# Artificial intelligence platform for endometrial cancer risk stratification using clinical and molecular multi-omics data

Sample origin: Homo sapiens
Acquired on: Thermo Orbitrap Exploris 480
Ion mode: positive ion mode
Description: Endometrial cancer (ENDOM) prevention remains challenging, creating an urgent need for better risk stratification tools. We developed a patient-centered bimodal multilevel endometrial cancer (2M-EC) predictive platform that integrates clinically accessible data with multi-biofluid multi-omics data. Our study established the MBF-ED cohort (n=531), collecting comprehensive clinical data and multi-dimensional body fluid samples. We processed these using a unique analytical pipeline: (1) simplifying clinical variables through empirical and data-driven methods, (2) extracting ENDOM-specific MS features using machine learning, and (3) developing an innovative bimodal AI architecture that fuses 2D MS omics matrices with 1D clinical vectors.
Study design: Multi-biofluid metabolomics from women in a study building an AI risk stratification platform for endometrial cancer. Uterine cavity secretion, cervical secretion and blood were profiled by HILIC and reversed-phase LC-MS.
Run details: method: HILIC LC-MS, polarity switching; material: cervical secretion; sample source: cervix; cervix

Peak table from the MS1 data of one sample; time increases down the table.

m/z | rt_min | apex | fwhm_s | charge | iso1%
907.529 | 3.52 | 5.0e5 | 8 | 1 | 50
931.528 | 3.52 | 4.5e5 | 5 | - | -
252.007 | 3.52 | 4.4e5 | 5 | - | -
476.254 | 3.52 | 4.4e5 | 15 | - | -
540.265 | 3.52 | 4.4e5 | 7 | - | -
136.940 | 3.52 | 4.3e5 | 29 | - | -
491.442 | 3.52 | 4.1e5 | 6 | - | -
284.973 | 3.52 | 4.0e5 | 17 | - | -
655.566 | 3.52 | 3.9e5 | 5 | - | -
295.202 | 3.52 | 3.8e5 | 7 | - | -
576.281 | 3.52 | 3.7e5 | 14 | - | -
933.542 | 3.52 | 3.4e5 | 4 | - | -
458.296 | 3.52 | 3.4e5 | 15 | - | -
366.264 | 3.52 | 3.2e5 | 5 | - | -
381.178 | 3.52 | 3.1e5 | 8 | - | -
909.546 | 3.53 | 2.6e6 | 5 | 1 | 42
625.519 | 3.53 | 1.9e6 | 5 | 1 | 51
836.543 | 3.53 | 1.4e6 | 7 | 1 | 53
506.360 | 3.53 | 1.0e6 | 5 | 1 | 33
492.345 | 3.53 | 9.4e5 | 5 | - | -
653.549 | 3.53 | 7.6e5 | 6 | 1 | 45
190.144 | 3.53 | 6.4e5 | 11 | - | -
834.525 | 3.53 | 5.8e5 | 9 | - | -
518.359 | 3.53 | 4.9e5 | 4 | - | -
371.290 | 3.53 | 4.2e5 | 7 | - | -
330.264 | 3.53 | 4.1e5 | 11 | - | -
947.502 | 3.53 | 3.7e5 | 3 | - | -
417.239 | 3.53 | 3.6e5 | 7 | - | -
549.374 | 3.53 | 3.4e5 | 3 | - | -
480.344 | 3.55 | 4.0e6 | 5 | 1 | 25
812.543 | 3.55 | 9.7e5 | 7 | 1 | 59
887.565 | 3.55 | 6.9e5 | 5 | 1 | 52
630.554 | 3.55 | 6.8e5 | 7 | - | -
881.513 | 3.55 | 6.2e5 | 5 | - | -
415.292 | 3.55 | 5.4e5 | 9 | - | -
904.590 | 3.55 | 4.8e5 | 4 | - | -
100.051 | 3.55 | 4.4e5 | 7 | - | -
419.273 | 3.55 | 4.0e5 | 9 | - | -
437.274 | 3.55 | 4.0e5 | 7 | - | -
561.315 | 3.56 | 1.0e6 | 4 | - | -
